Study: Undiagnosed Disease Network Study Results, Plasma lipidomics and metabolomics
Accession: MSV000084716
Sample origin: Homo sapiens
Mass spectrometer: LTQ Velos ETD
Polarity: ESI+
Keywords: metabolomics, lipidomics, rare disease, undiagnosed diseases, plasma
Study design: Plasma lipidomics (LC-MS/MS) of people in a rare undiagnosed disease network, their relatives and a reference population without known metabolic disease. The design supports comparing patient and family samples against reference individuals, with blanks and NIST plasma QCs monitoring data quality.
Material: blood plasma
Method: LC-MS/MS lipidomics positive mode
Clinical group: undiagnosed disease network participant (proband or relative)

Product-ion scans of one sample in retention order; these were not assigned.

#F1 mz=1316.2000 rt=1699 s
low (0-5%): 1013.6079 1164.7004 1183.8529 1255.9629 1266.7509. mid (5-20%): 838.8327 852.3353 1184.8732 1264.7034 1267.8585 1298.9420. top (50-100%): 1297.9303.

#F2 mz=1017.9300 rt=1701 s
low (0-5%): 729.4998. mid (5-20%): 493.3618 565.4241. high (20-50%): 647.4925. top (50-100%): 369.2563 649.4990.

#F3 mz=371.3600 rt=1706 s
high (20-50%): 136.0608 148.0707 162.1016 190.1504 216.1809 258.2432. top (50-100%): 234.2316 244.2192 245.2231 259.2104 260.2305 261.2763 288.2651 289.2603.

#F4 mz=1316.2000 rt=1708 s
mid (5-20%): 351.2898 601.4905 869.6359 1015.9284 1171.9100 1183.1456 1183.9939 1184.9125 1224.2994 1256.7069 1266.4012 1272.3795. top (50-100%): 1297.8706 1298.9313.

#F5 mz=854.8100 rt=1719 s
mid (5-20%): 551.4351. high (20-50%): 552.4369 579.4685. top (50-100%): 553.4066 580.4703 581.4265.

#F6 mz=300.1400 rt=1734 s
mid (5-20%): 109.1081 134.9126 168.1308 190.1321 204.1035 239.9922 245.1274 294.9751. high (20-50%): 114.0255 145.9255 243.1244 244.1484. top (50-100%): 282.0903 283.0968.

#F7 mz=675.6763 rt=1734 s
mid (5-20%): 100.1194 109.8472 161.1328 189.9614 217.0981 219.9162 226.2507 233.1784 327.2910 449.0327. high (20-50%): 307.2533 370.3549. top (50-100%): 305.2451 306.2486.

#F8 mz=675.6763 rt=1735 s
low (0-5%): 371.4350 615.4416 658.5375. mid (5-20%): 370.4405 657.6006. high (20-50%): 307.2673. top (50-100%): 305.1879 306.1970 369.2851.

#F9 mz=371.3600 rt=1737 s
high (20-50%): 135.0234 162.0681 204.1212 216.0902 230.1189 234.1582 258.1564 259.1528 274.1868 289.1703. top (50-100%): 244.1503 245.1483 260.1605 288.2342.

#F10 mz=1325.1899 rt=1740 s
high (20-50%): 353.2362 508.3660 674.7892 954.4971 1069.2299 1193.7886 1207.2432 1217.0306 1277.3049 1278.7710 1308.2878. top (50-100%): 1295.2169 1307.3541 1313.0542.

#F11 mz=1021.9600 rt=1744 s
mid (5-20%): 650.5729 665.5140 690.6210 691.6146 1003.8693. high (20-50%): 371.2637 651.5333 652.5139 653.5387 733.6420 738.6277 739.6656. top (50-100%): 369.2845 370.2626.

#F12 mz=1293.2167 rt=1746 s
mid (5-20%): 1058.7782 1111.6484 1237.4200 1238.2098 1277.0538 1278.1772. high (20-50%): 1039.6847 1040.8285 1059.8479 1081.8102 1234.1705. top (50-100%): 1041.7157 1042.7068 1276.1521.

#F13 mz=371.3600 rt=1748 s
high (20-50%): 135.0439 204.1518 258.2178 274.3439. top (50-100%): 162.1257 190.1609 234.2342 244.1951 245.2390 259.2454 260.2123 261.2338 288.2695 289.2459.

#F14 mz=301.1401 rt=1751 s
mid (5-20%): 179.1534 180.8680 201.1217 205.1995 240.9327 257.2240 269.8037. high (20-50%): 159.0615 203.1816 210.8284 245.1648. top (50-100%): 191.2271 240.2635 283.1714.

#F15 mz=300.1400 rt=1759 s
mid (5-20%): 105.9600 128.0756 137.1073 206.1342 208.0258 265.1273. high (20-50%): 123.0625 138.8999 212.0553 240.1541 245.1032 255.2479 282.1062. top (50-100%): 283.2034.

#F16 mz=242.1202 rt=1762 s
mid (5-20%): 98.0222 142.1154 168.1521 183.0066 196.1797 197.0219 200.1469 200.8787 206.1836 223.2055. high (20-50%): 169.0564 225.2068. top (50-100%): 181.8778 224.0911.

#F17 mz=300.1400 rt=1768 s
mid (5-20%): 92.9239 126.0206 168.8850 182.1708 211.9224 239.9250 254.1168. high (20-50%): 152.1228 168.1467 217.9955 222.2074 238.0904. top (50-100%): 282.1247 283.0907.

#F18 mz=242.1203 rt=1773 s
mid (5-20%): 98.0859 110.9852 138.0463 142.1272 165.9653 181.0723 182.9823 184.1391 200.2229. high (20-50%): 169.1391 196.1703 225.2371. top (50-100%): 181.9604 224.0619.

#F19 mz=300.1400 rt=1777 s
mid (5-20%): 212.0778 268.1147. high (20-50%): 123.9738 159.0414 209.2315 226.1884 227.0822 256.1140 283.1611. top (50-100%): 240.1604 241.0016 242.1683 243.0887 282.2217.

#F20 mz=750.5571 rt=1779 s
mid (5-20%): 576.2784 605.4142 614.2039 662.5127 687.0993 690.6274 691.5133 697.6379. high (20-50%): 665.0884 692.4454 715.5535 733.5322. top (50-100%): 732.4409 750.5519.

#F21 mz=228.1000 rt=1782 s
mid (5-20%): 98.0871 151.8958 153.8518. high (20-50%): 100.1083 130.0988 169.0725 182.1224 185.8725 187.0460 192.1806. top (50-100%): 167.9886 170.0424 193.1021 211.2254.

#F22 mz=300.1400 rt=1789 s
mid (5-20%): 90.0165 166.1506 186.2096 195.1341 242.1131 255.2057. high (20-50%): 108.0144 209.1225 236.1320 240.0510 245.0006 282.2235 283.7770. top (50-100%): 283.1434.

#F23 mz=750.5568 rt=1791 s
mid (5-20%): 406.0986 614.9144 664.9951 689.6895 691.4602 704.4977 714.5814. high (20-50%): 614.0957 663.3986 690.5051 692.3347 715.5752 733.5104. top (50-100%): 732.4839.

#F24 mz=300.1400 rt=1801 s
mid (5-20%): 113.0345 151.9987 164.1265 186.0168 202.1120 206.2246 242.2073 265.2983. high (20-50%): 157.1279 168.1488 208.1648 283.2080. top (50-100%): 241.1288 282.3109.

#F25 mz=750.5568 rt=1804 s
high (20-50%): 381.2391 402.2675 614.0875 626.6135 687.3254 704.4075 706.7042 731.7118. top (50-100%): 663.4764 665.4773 690.3561 692.4308 732.5194 733.6180.

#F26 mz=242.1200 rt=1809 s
mid (5-20%): 98.0592 142.0815 166.1715 183.0732 184.1662 196.0240 197.1639 200.1124 214.0843. high (20-50%): 169.1385 206.0743 225.0212. top (50-100%): 182.0469 224.0797.

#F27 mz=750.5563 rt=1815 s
mid (5-20%): 615.1886 676.4641. high (20-50%): 416.3004 614.0916 626.4614 687.4031 689.1510 690.3947 691.4972 715.4312. top (50-100%): 665.3051 692.3367 732.6003 733.5680.

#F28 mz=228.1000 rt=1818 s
mid (5-20%): 100.0878 112.1101 123.0949 126.0397 139.9578 184.1023. high (20-50%): 169.2176 170.1642 186.9838 192.1713 193.2151. top (50-100%): 168.1598 210.1856 211.1685.

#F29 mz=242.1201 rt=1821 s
mid (5-20%): 138.9113 168.0585 182.9012 183.8932 196.1398 199.0612 206.0747 206.9100 223.1724. high (20-50%): 169.0638 200.0607 225.0706. top (50-100%): 181.9554 224.1742.

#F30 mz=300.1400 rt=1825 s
mid (5-20%): 97.1332 114.1489 159.0970 181.1861 213.0431 222.1145 226.2121 227.2748 238.1620. high (20-50%): 240.2903 245.0971 265.1935. top (50-100%): 282.1881 283.1057.

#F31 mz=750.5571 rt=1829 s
mid (5-20%): 634.1822 662.7830 706.3244. high (20-50%): 303.2040 613.9729 620.1906 691.3688 692.2209 693.2600 715.4634 733.2161. top (50-100%): 665.2391 690.1659 732.5363.

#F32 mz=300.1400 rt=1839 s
mid (5-20%): 123.0269 127.9567 165.1927 198.8991 225.1796 226.1184 245.1348 264.1782 265.2432. high (20-50%): 100.1157 110.0705. top (50-100%): 240.1253 282.0634 283.1785.

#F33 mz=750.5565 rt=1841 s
high (20-50%): 303.2266 613.8536 620.3926 663.3954 665.9880 687.5721 691.8535 692.4727 693.1423. top (50-100%): 665.3105 690.4581 715.4350 732.5364 733.5710.

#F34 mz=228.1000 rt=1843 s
mid (5-20%): 129.0024 140.0461 154.0432. high (20-50%): 128.1021 186.0560 187.1231 192.1178 200.0658. top (50-100%): 168.0139 169.0469 169.9663 182.1427 210.1438 211.1572.

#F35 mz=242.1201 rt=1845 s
mid (5-20%): 98.0841 122.0859 183.0980 184.0296 186.1932 196.1702 197.2435 199.0410 200.0865 223.1608. high (20-50%): 168.9992 225.1012. top (50-100%): 181.9400 224.1687.

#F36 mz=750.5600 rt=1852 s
mid (5-20%): 364.2701 369.3736. high (20-50%): 309.1942 614.0314 615.1400 663.4005 676.7104 691.3683 731.6898. top (50-100%): 665.1683 690.4402 692.2913 732.5684 733.4526.

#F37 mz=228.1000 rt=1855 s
mid (5-20%): 142.1229 150.1302 164.1007 167.0397 180.1078. high (20-50%): 168.0307 182.1358 186.0517 186.9909 193.1336. top (50-100%): 169.0936 170.0423 210.0850 211.1068.

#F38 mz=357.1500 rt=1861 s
mid (5-20%): 122.9702 197.1048 223.1349 271.1560 296.3138 311.2494 321.2952. high (20-50%): 137.0330 265.1919 269.1449 297.2164. top (50-100%): 209.0846 283.2127 339.2613.

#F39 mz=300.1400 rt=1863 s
mid (5-20%): 113.0924 156.1044 169.0208 237.1424 266.2426 285.1666. high (20-50%): 152.0039 168.1096 219.2705 225.9413 243.1831 265.2557. top (50-100%): 282.3010 283.2161.

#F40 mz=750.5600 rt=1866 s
mid (5-20%): 691.2407 693.3102. high (20-50%): 614.0219 615.0250 630.4839 663.5795 664.8916 665.8980 715.5071 731.7103 733.5577. top (50-100%): 690.3328 692.3015 732.4807.

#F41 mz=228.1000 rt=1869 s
mid (5-20%): 110.0263 140.0037 142.0558 186.0400 186.9455 193.0505 200.1197. high (20-50%): 167.9761 168.9615 182.1284 192.1815 211.1612. top (50-100%): 170.0703 210.0663.

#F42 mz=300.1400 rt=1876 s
high (20-50%): 122.9418 166.0811 171.1985 209.9603 226.9749 235.0135 245.0610 256.0888 258.0042 265.9690. top (50-100%): 224.0625 265.1055 282.1388 283.1987.

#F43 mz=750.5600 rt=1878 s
high (20-50%): 614.1235 615.1158 665.1752 688.4672 690.8186 704.5926 714.5500 731.7654 733.3839. top (50-100%): 626.4817 663.3758 689.9131 692.2665 732.5159.

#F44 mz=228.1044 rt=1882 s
mid (5-20%): 125.9865 138.0611 193.2166. high (20-50%): 111.9749 156.1235 180.0983 182.0496. top (50-100%): 167.9255 169.0018 170.0392 186.0751 187.0006 210.0331 211.1329.

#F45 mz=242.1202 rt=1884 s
mid (5-20%): 74.0746 98.0650 127.8879 142.1184 168.9924 184.0561 196.1738 200.1411 206.1425 223.2122 225.1918. high (20-50%): 183.0830. top (50-100%): 181.9430 224.1825.

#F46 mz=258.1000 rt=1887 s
mid (5-20%): 112.0523 128.0768 153.0896 159.1598 168.2195 170.1997 185.1263 212.1284 213.0386 216.1985 218.0018 223.2315. top (50-100%): 240.0949 241.1805.

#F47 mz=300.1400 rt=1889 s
mid (5-20%): 179.1566 237.1956 241.0870 242.1996 245.2424 255.2169. high (20-50%): 127.1086 204.1464 212.2226 223.9424 263.1306. top (50-100%): 240.2019 282.3110 283.2420.

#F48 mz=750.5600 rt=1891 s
mid (5-20%): 626.5229 665.4028 689.5065 693.3212. high (20-50%): 613.8738 614.9514 663.4138 690.4091 691.3356 714.3676 715.3932 733.5601. top (50-100%): 692.3541 732.2887.

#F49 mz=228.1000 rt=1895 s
mid (5-20%): 86.1119 100.9504 113.0651 114.0852 135.1474 164.9947. high (20-50%): 170.1614 182.1835 192.0863 193.1396. top (50-100%): 168.1618 169.0243 210.1001 211.2223.

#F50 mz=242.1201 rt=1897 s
mid (5-20%): 156.1081 165.0921 168.1103 169.1394 182.9709 185.0383 196.1491 197.1502 199.9205 206.1205 223.0412 225.1293. top (50-100%): 181.9186 224.2026.

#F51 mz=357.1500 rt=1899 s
mid (5-20%): 181.0819 269.0031 275.1439 296.1488 298.0629 311.1679. high (20-50%): 122.9784 136.9768 197.0514 265.1434 297.1419. top (50-100%): 209.0462 283.0485 339.2063.

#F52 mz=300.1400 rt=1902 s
mid (5-20%): 83.0494 151.9395 185.8300 194.0824 215.0911 224.1171. high (20-50%): 114.1217 123.1209 164.8715 225.0177. top (50-100%): 240.0096 245.1482 282.1880 283.1724.

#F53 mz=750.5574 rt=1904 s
mid (5-20%): 335.1819 607.3287 614.1156 626.5586 663.4276 691.3690 714.2554 731.6182. high (20-50%): 665.0660 690.4624 732.5634 733.6245. top (50-100%): 692.3123 750.5582.

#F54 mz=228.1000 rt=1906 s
mid (5-20%): 109.0858 113.0268 156.0415 193.1973 198.0800 200.1837. high (20-50%): 170.1532 182.2188 186.1487 187.0530. top (50-100%): 168.1072 192.1251 210.0801 211.1589.

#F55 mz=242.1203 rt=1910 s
low (0-5%): 84.0279. mid (5-20%): 98.0937 169.0847 180.0249 181.2350 183.0495 184.0573 196.0649 223.0715 242.1164. high (20-50%): 200.0796 225.0675. top (50-100%): 182.0217 224.0846.

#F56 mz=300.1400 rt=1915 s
mid (5-20%): 211.9836 222.0247 241.0129 245.2059 258.1048 259.1142 272.2262. high (20-50%): 196.9996 209.0649 226.1799 240.1201 254.2046. top (50-100%): 282.2152 283.1372.

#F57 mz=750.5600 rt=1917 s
mid (5-20%): 589.4291 741.6320. high (20-50%): 614.2560 615.1572 620.4107 663.4409 665.1803 690.2694 691.0850 704.6264 715.5726. top (50-100%): 692.4202 732.4385 733.5289.

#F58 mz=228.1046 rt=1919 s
mid (5-20%): 123.1069 144.0104 153.1407 155.1042 169.1152 172.1048 193.1097. high (20-50%): 168.0475 170.0793 182.1214 186.0915 186.9522 211.1401. top (50-100%): 210.1243.

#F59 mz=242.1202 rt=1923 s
low (0-5%): 198.9893. mid (5-20%): 81.0212 98.0446 152.9965 184.2121 185.1348 196.1530 205.1377. high (20-50%): 169.1690 182.9869 199.9626 225.0460. top (50-100%): 181.9196 224.1056.

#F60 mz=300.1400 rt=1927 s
mid (5-20%): 83.0883 95.1180 189.0852 237.9927 270.8901. high (20-50%): 167.9277 204.2133 228.0918 240.9092 254.1832 282.2365. top (50-100%): 240.1090 245.1334 283.1499.

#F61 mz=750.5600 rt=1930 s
mid (5-20%): 560.2281 578.1840 698.1342 733.5570 740.6254. high (20-50%): 614.3236 663.4839 665.2695 689.7497 715.7109 731.9612. top (50-100%): 690.5819 692.5930 732.6443.

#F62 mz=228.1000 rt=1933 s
mid (5-20%): 98.1062 152.0919 169.0474 192.9534 200.0617 205.0332. high (20-50%): 182.1732 186.1292 186.9777 192.0440 211.2038. top (50-100%): 167.9761 170.0469 210.1589.

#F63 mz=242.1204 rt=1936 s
low (0-5%): 98.0354. mid (5-20%): 81.0412 137.1527 168.1851 169.0359 170.0663 180.9943 183.0136 197.0794 200.0384 206.2158. high (20-50%): 225.0737. top (50-100%): 181.9346 224.1661.

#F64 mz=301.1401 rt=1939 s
low (0-5%): 132.8729 137.1390 140.8956 160.9981 170.9645 205.0834 219.0754 243.2373 245.0352 283.1653 284.1003. mid (5-20%): 238.9313 240.1224. top (50-100%): 301.1357.

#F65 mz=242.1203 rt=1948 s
low (0-5%): 142.0621. mid (5-20%): 98.1193 110.9647 130.1532 169.0433 184.0742 199.2360 206.1303 207.0152. high (20-50%): 183.0571 200.1027 225.1797. top (50-100%): 182.0893 224.1713.

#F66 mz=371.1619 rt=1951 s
high (20-50%): 128.9068 147.0580 158.9764 239.2408 255.1654 268.2381 283.1760 289.1838 297.1795 313.2610. top (50-100%): 259.2013 311.1646 353.3419 355.0999.

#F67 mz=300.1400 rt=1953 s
mid (5-20%): 189.2101 222.1494 226.0259 254.1748 258.9468 265.2189. high (20-50%): 114.0738 198.8302 206.1051 240.1793 272.1748 283.1949. top (50-100%): 245.1407 282.1061.

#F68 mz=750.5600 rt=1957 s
high (20-50%): 333.3331 615.0994 620.2221 636.2444 663.5057 668.3774 688.7135 690.4843 691.1724 714.3479. top (50-100%): 665.1139 692.3233 732.4684 733.4426.

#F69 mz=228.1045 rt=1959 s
mid (5-20%): 140.1324 143.9886 149.1852 209.2234. high (20-50%): 170.1463 182.2026 186.1166 187.1580 192.1719 193.1566. top (50-100%): 168.0105 169.1255 210.1232 211.1796.

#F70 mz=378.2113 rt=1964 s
mid (5-20%): 94.9994 111.1042 113.0442 123.1061 141.0355 248.1741 293.0749 319.1704 321.2630 343.1494. high (20-50%): 99.0601 318.1919 361.2034. top (50-100%): 360.2277.

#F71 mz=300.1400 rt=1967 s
mid (5-20%): 112.9683 129.0854 164.0052 226.0183 236.0179. high (20-50%): 88.9931 114.1015 123.9884 169.1055 245.0633 270.1625. top (50-100%): 254.1367 282.1078 283.1884.

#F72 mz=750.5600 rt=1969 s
mid (5-20%): 620.4841 626.5413 636.6208 715.6625 733.5713. high (20-50%): 614.1559 663.4756 664.6250 665.4180 676.4635 690.4242 732.0511. top (50-100%): 692.2950 732.7441.

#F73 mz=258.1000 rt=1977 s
low (0-5%): 148.0913. mid (5-20%): 111.1329 166.2145 169.0810 173.0204 183.1708 198.1125 199.1727 216.0922 223.0846 230.1173. high (20-50%): 213.1418. top (50-100%): 240.2129 241.1939.

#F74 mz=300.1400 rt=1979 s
mid (5-20%): 159.0507 170.1498 196.9533 198.2504 200.8522 240.1684 245.2033 286.2293. high (20-50%): 161.0639 223.1769 225.1955 265.2907 281.9801. top (50-100%): 283.2678.

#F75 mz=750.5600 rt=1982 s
high (20-50%): 614.9111 620.4053 626.6035 691.4594 713.6559 715.5484 731.8961. top (50-100%): 614.1905 663.4459 665.2689 690.6162 692.4362 732.6193 733.5220.

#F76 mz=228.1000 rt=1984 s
mid (5-20%): 110.0800 111.8824 114.0476 154.1657 186.1330 197.1311. high (20-50%): 169.1210 182.2037. top (50-100%): 168.0539 170.0904 187.0557 192.1260 210.1613 211.0680.

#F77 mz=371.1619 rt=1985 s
mid (5-20%): 123.0762 129.0233 146.9951 209.0777 241.0394 268.1847 283.2159 297.1765 311.1940 313.1410 355.0622. high (20-50%): 259.2654 353.1909. top (50-100%): 371.1607.

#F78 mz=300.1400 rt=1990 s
mid (5-20%): 95.1130 114.1289 121.9647 258.8973 285.1919. high (20-50%): 156.0553 215.2549 241.1446 245.2068 254.1058. top (50-100%): 240.1497 265.1196 282.2059 283.1826.

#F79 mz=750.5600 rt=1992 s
mid (5-20%): 562.5521 676.4628 693.4105. high (20-50%): 614.1156 691.3214 704.0701 715.5279 731.8577 733.6212. top (50-100%): 663.5215 665.3420 690.1503 692.3474 732.5506.

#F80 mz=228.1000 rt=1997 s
mid (5-20%): 115.0145 127.0487 158.0215. high (20-50%): 169.0523 169.9956 186.1332 187.0684 200.1591. top (50-100%): 167.9176 182.1118 192.2244 193.2129 210.1034 211.1614.

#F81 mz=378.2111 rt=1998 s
mid (5-20%): 97.0253 99.0651 101.0684 112.9661 139.0258 242.1105 290.1801 320.2804 336.3115 369.7773. high (20-50%): 318.1153 319.2481 361.1264. top (50-100%): 360.2361.

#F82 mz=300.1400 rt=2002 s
high (20-50%): 97.1104 137.1615 154.0939 158.1123 185.0098 214.9077 239.2261 240.1810 245.2730 259.0295 281.0885. top (50-100%): 226.2211 241.2375 282.1740.

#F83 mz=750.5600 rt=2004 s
mid (5-20%): 626.5389 742.3822. high (20-50%): 390.1924 613.8049 614.9272 663.3049 690.4681 691.5533 715.5114 731.5353 733.4937. top (50-100%): 664.9180 692.3926 732.4512.

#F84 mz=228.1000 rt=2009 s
mid (5-20%): 101.9619 124.0327 152.1140 200.0767. high (20-50%): 110.0127 154.1632 182.0390 186.1401 187.0258 193.1690. top (50-100%): 167.9332 170.0245 210.0858 211.0814.

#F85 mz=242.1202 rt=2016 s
low (0-5%): 130.0076. mid (5-20%): 98.1331 165.1189 168.1913 169.0984 183.1071 184.0990 196.1608 197.1873 207.2038 214.2032. high (20-50%): 225.2157. top (50-100%): 181.9881 224.2041.

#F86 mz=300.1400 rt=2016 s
mid (5-20%): 99.0143 107.9147 111.0558 112.1528 139.0557. high (20-50%): 212.2550 222.7771 235.0958 237.0305 240.0740 253.0863 254.1978. top (50-100%): 241.8022 282.9635.

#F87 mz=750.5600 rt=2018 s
mid (5-20%): 614.4858 662.5841 663.5756 676.5251 693.4699 714.5626 715.4970 731.8432. high (20-50%): 665.3228 690.5881 692.4935 733.6576. top (50-100%): 732.7299 750.5604.

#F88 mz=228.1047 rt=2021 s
mid (5-20%): 110.1053 152.0826 169.1747 183.1103 186.0834 198.0780. high (20-50%): 168.0212 169.9980 182.1374 186.9776 193.1607. top (50-100%): 192.1549 210.0275 211.0886.

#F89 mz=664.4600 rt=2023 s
low (0-5%): 440.2085 607.3914. mid (5-20%): 395.2655 629.5355 647.5474 664.4608. high (20-50%): 495.2660 551.3282. top (50-100%): 496.2689 552.3323 608.3951.

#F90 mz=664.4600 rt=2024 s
low (0-5%): 551.2145. mid (5-20%): 552.1968 607.4601 629.4391 646.4312 647.3873. top (50-100%): 608.2823.

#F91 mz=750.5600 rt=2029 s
mid (5-20%): 556.9208 613.9773 634.3581 636.3773. high (20-50%): 614.9277 620.2778 663.4047 665.1676 690.1028 691.4926 715.4576. top (50-100%): 692.3584 732.2644 733.5724.
